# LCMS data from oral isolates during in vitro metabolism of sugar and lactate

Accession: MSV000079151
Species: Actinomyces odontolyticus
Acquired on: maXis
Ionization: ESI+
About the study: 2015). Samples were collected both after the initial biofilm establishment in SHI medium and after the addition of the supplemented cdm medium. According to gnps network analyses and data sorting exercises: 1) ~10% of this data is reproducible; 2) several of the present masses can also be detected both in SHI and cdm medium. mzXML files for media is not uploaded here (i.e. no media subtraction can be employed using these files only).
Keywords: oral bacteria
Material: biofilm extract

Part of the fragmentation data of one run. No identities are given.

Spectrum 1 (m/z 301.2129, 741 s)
301.2114 100,
276.2616 13,
269.2323 9,
258.2494 43,
257.2416 7,
203.1812 9,
172.1181 8,
157.1654 8,
135.1169 9,
105.0783 8

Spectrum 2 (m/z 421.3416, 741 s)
421.3384 100,
419.2925 33,
337.0033 9,
331.2155 22,
313.2040 16,
295.1967 13,
283.2828 14,
131.0829 8,
119.0935 11,
109.1003 8

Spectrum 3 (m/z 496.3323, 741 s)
496.3296 47,
494.5640 100,
494.4622 8,
494.3286 14,
493.3236 7,
488.9345 6,
455.3252 7,
455.2931 5,
448.1363 5,
310.3048 5

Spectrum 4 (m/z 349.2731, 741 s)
349.2711 100,
312.7409 12,
311.2311 23,
309.2184 35,
307.2223 15,
301.2110 20,
289.2440 18,
287.2390 11,
195.0794 11,
135.0036 11

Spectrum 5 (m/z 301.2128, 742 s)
299.2344 44,
272.2450 49,
258.2825 47,
258.2518 100,
240.2366 54,
192.8814 46,
163.0757 47,
147.1194 42,
105.0681 41,
102.0647 72

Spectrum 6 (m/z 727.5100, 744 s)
727.5059 100,
724.5189 10,
589.5521 14,
400.1912 9,
399.2210 8,
399.1862 11,
184.0764 20,
172.1153 25,
146.9760 8,
139.1486 8

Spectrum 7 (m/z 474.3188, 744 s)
474.3184 100,
472.2299 9,
472.1149 17,
471.3080 9,
435.2875 9,
419.3506 9,
168.0304 8,
150.0636 10,
149.0545 13,
107.0493 28

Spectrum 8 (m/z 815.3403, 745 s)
813.6844 8,
442.1317 7,
441.1304 48,
440.1336 22,
439.1330 100,
285.0252 5,
184.0735 22,
173.1161 6,
172.1154 31,
116.0530 8

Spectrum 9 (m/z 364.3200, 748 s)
364.3169 100,
362.1836 10,
343.3647 10,
326.3084 12,
326.2114 16,
267.2019 10,
226.9482 11,
169.1029 11,
161.1348 10,
109.1004 11

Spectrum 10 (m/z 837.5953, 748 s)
837.5895 100,
835.6735 14,
834.6268 17,
655.5844 15,
653.6151 14,
652.6055 14,
553.4562 36,
439.1411 19,
419.9053 13,
184.0747 45

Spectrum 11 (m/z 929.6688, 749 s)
591.8901 15,
400.1986 44,
399.1920 100,
394.3056 13,
388.1805 12,
363.1461 13,
340.2555 13,
243.1429 14,
173.1196 13,
172.1152 79

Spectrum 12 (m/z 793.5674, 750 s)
793.5638 100,
789.6208 12,
693.4306 11,
469.3412 12,
390.3047 13,
370.8896 12,
305.2790 14,
213.1441 15,
184.0738 19,
172.1201 36

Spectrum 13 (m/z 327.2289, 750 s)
327.2256 100,
312.7412 12,
310.3056 11,
286.3091 26,
284.2721 12,
266.2477 12,
256.0296 10,
234.9005 12,
149.1421 15,
96.0889 13

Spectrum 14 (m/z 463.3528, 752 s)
463.3490 100,
446.3101 7,
403.3115 6,
399.2690 6,
355.3419 7,
310.3056 6,
205.1035 6,
200.9577 8,
167.1443 6,
145.0940 6

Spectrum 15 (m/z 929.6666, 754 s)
554.4582 6,
553.4585 12,
401.1916 9,
400.1971 23,
399.1922 93,
173.1177 16,
172.1155 100,
116.0527 19

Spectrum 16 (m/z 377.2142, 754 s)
355.2706 5,
344.3389 4,
203.0168 4,
174.1133 10,
173.1189 13,
172.1156 100,
158.9620 6,
117.0522 5,
116.0525 39,
107.9622 5

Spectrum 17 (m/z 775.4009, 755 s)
494.5693 7,
463.3462 7,
401.1897 25,
400.1944 19,
399.1947 100,
184.0726 13,
173.1179 12,
172.1162 57,
125.0031 6,
116.0529 19

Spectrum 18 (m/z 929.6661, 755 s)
892.6792 10,
553.4471 20,
442.1158 13,
439.1352 9,
411.2560 10,
401.1868 13,
400.1888 11,
399.1930 100,
172.1154 44,
116.0536 20

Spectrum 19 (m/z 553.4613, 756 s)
553.4566 100,
551.6317 25,
550.6252 72,
550.5120 15,
411.3839 15,
298.2751 14,
270.2230 12,
264.2726 14,
261.1372 15,
243.1555 15

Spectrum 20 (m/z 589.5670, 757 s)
587.4124 20,
573.3727 13,
540.8283 10,
520.3152 10,
381.2988 12,
308.2778 10,
307.2821 15,
306.2751 100,
175.1130 10,
147.0013 10

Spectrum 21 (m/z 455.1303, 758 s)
455.1247 17,
453.4309 32,
453.3361 20,
453.2405 18,
452.4222 31,
437.3373 17,
416.1898 47,
415.1870 100,
286.0274 17,
172.1140 35

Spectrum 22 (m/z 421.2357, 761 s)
421.2300 36,
419.1924 17,
400.0828 59,
382.0735 48,
318.0072 36,
282.2750 21,
255.2505 47,
254.2478 100,
173.1206 27,
172.1164 62

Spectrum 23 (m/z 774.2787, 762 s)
457.1243 60,
456.1283 27,
455.1248 100,
447.3577 15,
353.1117 16,
352.1012 17,
184.0745 22,
173.1158 17,
172.1140 53,
156.1373 37

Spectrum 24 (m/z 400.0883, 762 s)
398.2723 7,
359.9974 7,
343.1911 7,
318.0055 9,
311.3119 21,
310.3090 100,
309.1543 7,
217.9298 7,
129.9846 13,
123.1210 7

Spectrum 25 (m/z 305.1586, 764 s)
305.1552 100,
303.2310 5,
303.0197 10,
289.2531 5,
285.2157 7,
276.8750 5,
269.2227 8,
186.1340 8,
124.0814 7

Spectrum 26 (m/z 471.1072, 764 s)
471.1095 100,
469.4555 31,
469.3571 23,
453.3349 20,
336.9268 21,
301.2209 20,
286.0330 24,
176.9798 20,
173.1250 21,
172.1142 32

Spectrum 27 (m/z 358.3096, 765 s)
358.3059 100,
341.3066 8,
338.3349 8,
288.9419 9,
247.9863 9,
161.0668 8,
149.1324 7,
147.0665 9,
111.1157 8,
97.1002 8

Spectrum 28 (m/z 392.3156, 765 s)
392.3131 100,
385.8357 10,
371.2657 12,
346.7883 9,
310.3071 26,
285.1453 11,
257.0753 10,
204.0874 10,
172.1191 10,
158.9622 11

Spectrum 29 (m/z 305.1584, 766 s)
305.1566 100,
303.2797 14,
303.1409 11,
286.2216 7,
221.0821 7,
170.1008 8,
166.9900 12,
159.1152 8,
137.9658 9,
98.9187 10

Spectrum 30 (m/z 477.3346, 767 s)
477.3322 100,
475.3199 76,
475.0988 17,
474.3083 17,
439.1444 11,
271.1004 11,
179.0723 13,
149.0546 14,
147.0786 13,
107.0522 11

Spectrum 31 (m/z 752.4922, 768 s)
752.4865 100,
750.1707 7,
750.0017 10,
709.5085 6,
703.5715 6,
641.9284 6,
570.5450 7,
184.0731 10,
164.0098 10,
120.9687 12

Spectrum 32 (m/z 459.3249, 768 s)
459.3215 100,
457.4377 11,
457.3102 12,
456.4575 13,
419.2995 10,
402.9238 11,
272.2024 11,
184.8870 10,
177.1660 11,
172.1104 10

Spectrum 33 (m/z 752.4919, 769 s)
752.4871 100,
749.5688 18,
749.5292 15,
725.5771 32,
709.5037 20,
570.5021 19,
340.2516 16,
184.0733 34,
164.0073 13,
146.9899 13

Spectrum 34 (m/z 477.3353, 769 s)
477.3313 100,
475.3183 36,
475.1113 11,
474.4020 15,
474.1187 8,
430.2860 7,
381.2438 9,
288.9313 9,
167.0592 8,
107.0459 15

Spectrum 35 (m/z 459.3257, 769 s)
459.3214 100,
457.3074 24,
447.3319 13,
439.3618 17,
335.2555 14,
291.1438 13,
271.9823 14,
260.0670 14,
214.0835 14,
200.9558 13

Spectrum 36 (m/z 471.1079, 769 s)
471.1012 100,
469.4536 19,
469.3771 17,
468.4481 29,
335.1681 12,
288.0389 12,
270.9756 13,
215.1798 12,
172.1142 20,
128.1420 13

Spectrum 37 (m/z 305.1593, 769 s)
305.1557 100,
303.2238 7,
303.1060 6,
287.2255 8,
273.2572 4,
261.1336 7,
185.1712 13,
165.1228 8,
165.0563 7,
160.1157 9

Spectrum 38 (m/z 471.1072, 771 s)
471.1025 100,
469.3396 19,
468.4572 14,
450.8705 11,
364.3492 11,
357.1522 12,
200.9507 14,
183.1861 11,
172.1139 46,
116.0527 19

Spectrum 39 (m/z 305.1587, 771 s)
305.1589 100,
290.0962 10,
287.2289 6,
262.1573 7,
250.9028 6,
212.2298 8,
149.1298 6,
135.0776 9

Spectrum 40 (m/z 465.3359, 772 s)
465.3344 100,
463.4059 9,
463.3344 11,
449.2832 6,
447.3238 11,
378.3234 5,
311.2927 9,
270.9856 6,
135.0013 10,
116.0531 7

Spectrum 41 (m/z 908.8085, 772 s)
603.1276 11,
557.1714 10,
554.4586 18,
553.4581 74,
434.3124 10,
379.3335 28,
378.3313 100,
364.8814 10,
226.9541 10,
129.9893 10

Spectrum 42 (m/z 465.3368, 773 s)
465.3310 100,
426.2934 13,
405.2963 12,
403.3554 13,
309.2596 12,
260.1154 14,
256.2939 13,
228.1086 12,
209.1132 16,
185.8924 13

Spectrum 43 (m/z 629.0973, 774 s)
629.0920 100,
627.4916 22,
627.4786 16,
587.4056 13,
585.4731 13,
267.0360 15,
250.1817 14,
175.1313 12,
174.0820 15,
161.1323 15

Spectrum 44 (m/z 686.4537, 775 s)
686.4575 100,
684.8803 8,
684.6459 10,
684.3358 8,
682.6166 8,
650.8963 10,
278.1941 9,
270.9721 8,
265.1170 9,
150.1296 8

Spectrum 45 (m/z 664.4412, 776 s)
662.4832 38,
662.3438 37,
661.6281 48,
661.4645 100,
661.4535 54,
661.3936 42,
295.2450 40,
259.1408 36,
243.9474 41,
200.9577 46

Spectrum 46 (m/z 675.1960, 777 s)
643.4303 59,
642.9332 91,
642.4265 100,
537.5551 19,
473.1082 41,
471.1121 33,
468.1164 26,
237.0869 19,
172.1159 29,
165.9807 19

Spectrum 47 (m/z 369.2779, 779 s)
369.2773 100,
367.1469 15,
351.3391 11,
327.7227 17,
327.2276 18,
301.2104 14,
264.2659 10,
190.0451 11,
184.8925 11,
141.1253 12

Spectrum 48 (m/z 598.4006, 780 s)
598.3967 100,
596.5895 2,
596.5245 3,
595.4372 1,
587.9069 1,
559.5459 2,
411.3510 1,
247.2416 2,
200.9503 1,
181.1568 1

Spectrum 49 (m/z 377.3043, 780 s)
377.3000 100,
375.2552 9,
361.2830 7,
262.1476 9,
250.2570 10,
245.1578 8,
238.9068 8,
226.9617 9,
217.9886 9,
216.1852 8

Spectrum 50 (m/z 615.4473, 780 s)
615.4464 100,
612.2835 12,
540.8738 9,
479.3337 10,
466.3406 9,
335.8716 9,
296.0584 9,
270.2848 9,
206.0097 13,
172.1233 9

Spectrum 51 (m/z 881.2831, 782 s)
475.1017 14,
474.1044 18,
473.1011 59,
472.1071 26,
471.1034 100,
286.0356 6,
173.1170 8,
172.1148 24,
116.0519 7

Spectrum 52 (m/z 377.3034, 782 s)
377.2988 100,
375.3225 15,
375.2867 10,
375.2559 9,
329.2422 9,
311.1238 9,
158.9593 11,
149.0276 9,
133.0841 9,
116.0529 9

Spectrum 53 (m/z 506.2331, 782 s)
506.2274 8,
504.4377 20,
503.4464 7,
503.0771 8,
174.1120 6,
173.1193 20,
172.1151 100,
116.0516 20

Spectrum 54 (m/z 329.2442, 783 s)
329.2414 100,
327.2233 10,
319.0862 10,
286.2773 16,
283.1182 8,
276.0834 11,
202.1721 8,
184.2108 8,
151.0459 10,
145.1033 10

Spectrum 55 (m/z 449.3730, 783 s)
449.3700 100,
447.3800 36,
447.3505 30,
447.3198 39,
446.3615 17,
411.2952 13,
168.9967 14,
168.0000 22,
161.1370 13,
120.0901 12

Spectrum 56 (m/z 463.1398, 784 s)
463.1367 88,
461.3375 100,
460.3193 22,
310.3091 23,
259.0470 54,
236.0575 38,
227.0729 39,
172.1163 25,
139.1335 25,
116.0535 25

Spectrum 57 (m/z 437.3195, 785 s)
437.3153 100,
435.3252 18,
323.2840 12,
310.3057 23,
296.2359 11,
257.2243 11,
236.0566 18,
187.1503 12,
181.1282 11,
157.1002 11

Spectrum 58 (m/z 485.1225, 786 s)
485.1183 100,
483.4665 9,
483.3585 25,
483.2904 7,
482.4702 10,
445.3430 7,
186.1308 12,
172.1154 33,
150.1277 14,
116.0523 14

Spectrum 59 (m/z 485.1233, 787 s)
485.1188 100,
483.4680 15,
483.3649 33,
482.4614 15,
445.3598 13,
438.3428 11,
186.1312 13,
172.1153 26,
150.1273 19,
116.0527 19

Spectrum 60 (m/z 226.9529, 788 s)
225.1315 75,
224.8787 75,
208.1720 67,
185.1026 96,
184.2035 84,
158.9649 72,
143.9602 97,
139.1456 79,
116.9740 79,
90.9730 100

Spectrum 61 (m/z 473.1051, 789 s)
473.1021 88,
471.2423 15,
471.1006 100,
447.3046 8,
431.2837 10,
306.0987 11,
200.9531 18,
173.1225 10,
172.1130 50,
116.0532 19

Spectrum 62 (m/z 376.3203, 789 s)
376.3150 100,
374.3143 16,
374.1988 12,
369.2453 12,
338.1718 15,
337.1625 16,
200.1421 13,
175.9504 11,
172.1121 12,
133.0997 13

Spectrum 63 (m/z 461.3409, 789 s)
461.3345 100,
459.3828 7,
459.3198 48,
458.3643 6,
458.2981 5,
442.0922 5,
421.3089 5,
351.2440 5,
270.9761 5,
189.0523 5

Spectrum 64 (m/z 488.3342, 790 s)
488.3288 100,
486.4916 4,
485.3852 5,
485.2850 4,
465.3594 5,
448.3258 4,
447.3201 6,
445.3300 6,
431.3483 4,
216.9247 5

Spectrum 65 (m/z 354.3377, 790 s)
354.3328 100,
313.2995 11,
312.3280 9,
265.2718 11,
264.2744 9,
218.9137 10,
184.0699 11,
158.9627 11,
134.9961 10,
90.9787 13

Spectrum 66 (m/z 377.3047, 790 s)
377.3000 100,
375.3133 17,
374.2838 12,
309.2126 12,
265.0741 11,
226.1610 15,
205.1653 14,
201.0104 13,
173.0770 17,
116.0504 13

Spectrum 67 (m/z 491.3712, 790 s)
491.3661 61,
489.8374 8,
489.4137 17,
489.3306 33,
488.8308 100,
488.4173 8,
488.3283 64,
449.3656 8,
447.3586 7,
431.3326 7

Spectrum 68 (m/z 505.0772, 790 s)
503.4332 62,
502.4298 36,
466.3278 47,
465.3279 94,
464.3995 37,
464.3664 34,
463.3456 59,
462.3342 51,
461.3376 81,
172.1152 100

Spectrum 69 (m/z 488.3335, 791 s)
488.3308 100,
486.4060 16,
486.3736 13,
448.3228 12,
447.3558 17,
447.3130 19,
446.3121 15,
445.3132 34,
431.3443 16,
167.9957 15

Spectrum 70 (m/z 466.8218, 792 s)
466.8194 100,
464.4213 31,
464.3494 14,
362.2217 11,
362.1957 16,
361.1941 16,
359.1978 30,
270.9715 18,
159.0191 10,
134.9985 10

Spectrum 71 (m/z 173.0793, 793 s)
173.0771 100,
156.0666 9,
146.0804 11,
134.9870 4,
131.0461 9,
94.0626 9

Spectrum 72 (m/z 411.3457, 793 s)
411.3438 100,
409.2589 9,
396.4332 10,
389.7845 10,
369.2917 11,
216.9197 10,
208.8880 9,
192.1794 10,
161.0610 9,
120.0572 10

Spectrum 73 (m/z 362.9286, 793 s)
361.3268 34,
360.3208 100,
226.9506 26,
158.9651 13

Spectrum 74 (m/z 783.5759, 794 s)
414.2673 13,
413.2645 48,
394.2989 22,
393.2962 100,
301.1395 5

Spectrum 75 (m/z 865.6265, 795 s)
865.6187 100,
496.2971 27,
495.2982 26,
479.3440 20,
478.3350 19,
477.3288 53,
475.3185 17,
413.2645 15,
394.3210 14,
393.2934 35

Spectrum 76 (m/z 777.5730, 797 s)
777.5650 100,
775.4855 3,
774.6251 3,
644.3859 3,
476.3924 4,
440.3051 3,
327.2435 4,
184.0673 3,
173.0766 3,
158.9619 3

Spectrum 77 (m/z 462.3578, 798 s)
462.3535 100,
460.3966 4,
460.3242 7,
419.2733 2,
404.3449 2,
359.1862 2,
211.1701 2,
151.0169 2,
150.1277 6,
147.1171 2

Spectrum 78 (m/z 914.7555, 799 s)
479.3519 11,
477.3905 10,
476.3895 45,
475.3853 100,
471.2464 72,
464.3531 11,
463.3546 50,
462.3564 47,
461.3377 10,
226.9525 12

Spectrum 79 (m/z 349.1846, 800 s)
349.1828 100,
347.2443 3,
347.2027 5,
312.3227 5,
309.1933 6,
301.2211 6,
264.8617 3,
264.2693 6,
214.1654 5,
109.1026 4

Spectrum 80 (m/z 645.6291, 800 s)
644.0156 6,
643.5927 8,
643.4316 6,
643.3652 4,
642.5870 6,
359.2212 4,
335.3107 23,
334.3080 100,
312.3263 14,
150.1260 14

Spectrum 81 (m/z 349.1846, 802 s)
349.1829 100,
347.1220 6,
336.1713 5,
249.1442 6,
237.1295 6,
226.9561 5,
164.1451 6,
160.1890 6,
113.0435 5,
109.1005 5

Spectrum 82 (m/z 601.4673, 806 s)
601.4622 100,
599.4748 19,
599.3789 5,
558.5751 7,
557.4730 7,
461.3588 7,
394.8748 6,
190.1250 5,
184.8846 5,
150.1300 22

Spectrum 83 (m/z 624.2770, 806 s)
622.0294 100,
560.4997 8,
540.0101 9,
477.9888 13,
455.9895 8,
413.9786 12,
393.9727 9,
373.9655 8,
331.9566 8,
150.1273 13

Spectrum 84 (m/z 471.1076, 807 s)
471.1060 100,
469.4584 4,
469.3848 27,
468.4602 4,
200.9533 5,
174.1132 3,
173.1153 5,
172.1158 35,
128.1408 4,
116.0528 8

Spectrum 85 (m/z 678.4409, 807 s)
678.4372 100,
537.5190 11,
489.3231 19,
464.3100 23,
463.3036 24,
404.9124 10,
211.1000 17,
200.9497 9,
184.0719 14,
150.1265 23

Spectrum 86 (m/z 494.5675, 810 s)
494.5669 100,
492.5771 3,
492.4514 13,
492.3790 3,
490.3403 3,
453.3602 4,
451.3518 4,
312.2525 3,
286.2421 3,
226.9513 3

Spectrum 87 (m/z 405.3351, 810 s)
405.3359 100,
403.3047 6,
345.3117 7,
270.9726 4,
269.2361 4,
202.9944 5,
167.9895 4,
159.1154 6,
135.1149 5,
135.0005 12

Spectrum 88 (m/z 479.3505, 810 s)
479.3470 100,
477.4219 12,
477.3360 85,
477.2695 9,
476.4248 9,
455.4044 8,
442.3069 11,
441.2983 50,
440.1372 8,
439.2793 15

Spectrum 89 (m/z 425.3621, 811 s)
425.3618 100,
380.3590 7,
352.2054 7,
256.1348 7,
217.1083 7,
191.1828 6,
178.0591 6,
173.1277 6,
172.1216 8,
96.0870 7

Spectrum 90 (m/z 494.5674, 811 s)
494.5649 100,
492.4563 8,
492.3699 7,
491.4355 4,
457.3088 4,
451.4038 5,
451.3555 8,
359.2206 3,
242.2936 6,
207.0263 4

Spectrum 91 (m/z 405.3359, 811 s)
405.3336 100,
403.3247 15,
389.3267 16,
380.9181 8,
293.1758 9,
270.9766 14,
256.9125 8,
199.1491 9,
167.9903 8,
133.0661 10

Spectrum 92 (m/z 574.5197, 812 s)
574.5184 100,
572.5142 36,
571.4922 10,
550.1898 10,
536.0340 30,
534.0368 16,
441.2892 10,
282.2792 13,
172.1158 8,
150.1268 19

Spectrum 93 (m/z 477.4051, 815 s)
477.4034 100,
475.3791 13,
475.3185 18,
475.0996 13,
474.4026 10,
282.2746 10,
270.9738 9,
256.2620 18,
167.9939 15,
135.0007 16

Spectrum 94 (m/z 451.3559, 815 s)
451.3553 100,
449.3959 15,
449.3449 56,
449.2881 8,
413.1392 11,
385.1561 12,
312.0486 8,
282.2793 13,
185.8818 8,
149.0305 9

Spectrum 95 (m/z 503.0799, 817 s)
501.4014 18,
500.5182 9,
465.3530 12,
464.3589 32,
463.3535 100,
462.3469 13,
461.3393 38,
460.3362 11,
459.3286 12,
172.1157 21

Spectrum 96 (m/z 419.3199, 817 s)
417.3448 7,
349.1795 8,
293.1729 12,
216.9231 15,
209.1308 10,
195.1105 7,
167.0345 9,
150.0250 18,
149.0231 100,
127.1485 18

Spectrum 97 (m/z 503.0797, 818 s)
501.4059 11,
501.3385 16,
465.3602 10,
464.3551 45,
463.3559 100,
462.3418 9,
461.3348 62,
459.3260 17,
441.2936 11,
172.1165 14

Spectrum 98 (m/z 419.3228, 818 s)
373.2281 5,
293.1747 14,
226.9500 5,
191.1775 7,
167.0336 5,
151.0343 5,
150.0262 16,
149.0238 100,
128.1491 6,
127.1500 12

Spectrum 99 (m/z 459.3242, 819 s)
459.3222 100,
457.4482 48,
457.3581 35,
457.2723 41,
457.2402 36,
456.4511 70,
417.3186 48,
400.6746 33,
167.9928 48,
149.0985 32

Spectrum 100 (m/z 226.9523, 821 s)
212.1374 58,
184.2097 100,
167.1753 48,
167.1421 71,
158.9647 94,
128.1423 62,
128.1062 56,
123.0771 63,
115.9675 54,
111.1137 58

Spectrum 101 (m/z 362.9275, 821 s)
285.2933 8,
284.2954 100,
263.2094 6,
249.9931 6,
226.9510 38,
186.1776 6,
167.9224 7,
158.9634 20,
116.1111 9,
114.0892 7

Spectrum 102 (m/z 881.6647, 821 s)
466.5341 39,
465.3664 20,
464.3568 29,
463.3543 100,
462.3437 21,
461.3341 53,
460.3311 14,
442.2968 40,
441.2950 83,
217.1010 24

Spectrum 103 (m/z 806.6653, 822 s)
443.3024 16,
442.3028 28,
441.2971 100,
388.3506 10,
315.1615 9,
184.0716 9,
178.9845 8,
150.1246 12,
146.9782 9,
116.0511 11

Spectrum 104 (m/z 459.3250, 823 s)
459.3235 100,
457.4551 26,
457.2692 33,
456.7983 19,
456.4474 31,
456.3093 18,
440.2307 20,
418.3209 32,
254.2162 20,
162.1268 19

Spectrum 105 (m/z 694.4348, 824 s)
694.4325 69,
692.5402 9,
692.1752 9,
426.1372 18,
425.1453 34,
424.1403 100,
397.1482 12,
396.1447 17,
151.1322 11,
150.1288 9

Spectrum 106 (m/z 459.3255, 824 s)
459.3232 100,
457.3555 16,
457.3115 43,
456.4516 18,
413.1193 11,
281.1439 13,
276.1343 12,
260.8804 14,
184.9795 12,
182.0114 11

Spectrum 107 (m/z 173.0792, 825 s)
173.0781 100,
160.1139 11,
160.0912 5,
159.0896 9,
146.0911 6,
135.1013 9

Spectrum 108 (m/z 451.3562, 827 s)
451.3499 100,
449.3804 29,
449.3403 39,
449.1914 12,
447.3248 13,
437.3339 17,
199.1825 14,
156.1396 35,
145.0991 13,
134.9993 16

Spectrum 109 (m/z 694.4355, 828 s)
694.4316 75,
692.4630 6,
691.7786 8,
691.5585 7,
426.1368 11,
425.1424 33,
424.1381 100,
398.1536 5,
396.1480 9,
150.1272 16

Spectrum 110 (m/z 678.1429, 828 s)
678.1374 53,
676.5752 20,
676.2939 26,
675.2992 33,
674.2776 34,
379.1530 47,
206.0086 31,
150.1267 100,
135.0028 20,
116.0513 20

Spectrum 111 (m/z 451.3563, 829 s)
451.3522 100,
449.3806 15,
449.3452 38,
448.3824 22,
381.3088 10,
283.2988 13,
209.0759 10,
199.1814 9,
196.1375 10,
154.1069 9

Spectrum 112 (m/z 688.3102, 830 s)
688.3069 18,
686.5745 13,
686.5051 18,
686.4403 32,
685.4352 27,
621.5155 15,
328.0860 20,
270.9793 14,
217.1025 23,
150.1263 100

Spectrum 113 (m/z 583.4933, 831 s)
583.4898 100,
581.4929 11,
543.4418 9,
447.9013 14,
381.1296 12,
362.9193 10,
217.1671 9,
172.1159 10,
151.1321 16,
150.1260 29

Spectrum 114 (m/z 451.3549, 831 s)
451.3544 100,
449.3830 50,
449.3391 37,
449.1911 23,
448.3871 16,
448.3142 22,
414.2888 16,
288.0318 16,
262.1611 16,
228.2352 16

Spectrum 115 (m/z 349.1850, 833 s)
349.1821 100,
347.3264 5,
309.1481 4,
306.1357 4,
264.2793 5,
167.9937 7,
164.1478 9,
158.9623 4,
150.1331 6,
147.0015 3

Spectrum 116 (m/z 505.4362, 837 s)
505.4401 56,
503.4310 38,
465.3670 67,
464.3556 44,
463.3562 100,
462.3376 31,
461.3360 36,
418.2881 26,
256.2630 67,
150.1281 24

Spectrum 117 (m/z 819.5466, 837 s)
819.5385 18,
787.0417 19,
786.5450 17,
786.0482 45,
785.5429 100,
466.5274 29,
226.9503 40,
217.1053 17,
158.9629 20,
150.1259 17

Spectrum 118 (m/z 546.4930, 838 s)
546.4967 100,
544.4866 31,
544.4194 20,
544.3654 13,
543.4883 12,
543.4488 18,
205.0980 11,
155.1637 12,
150.1251 30,
91.0628 11
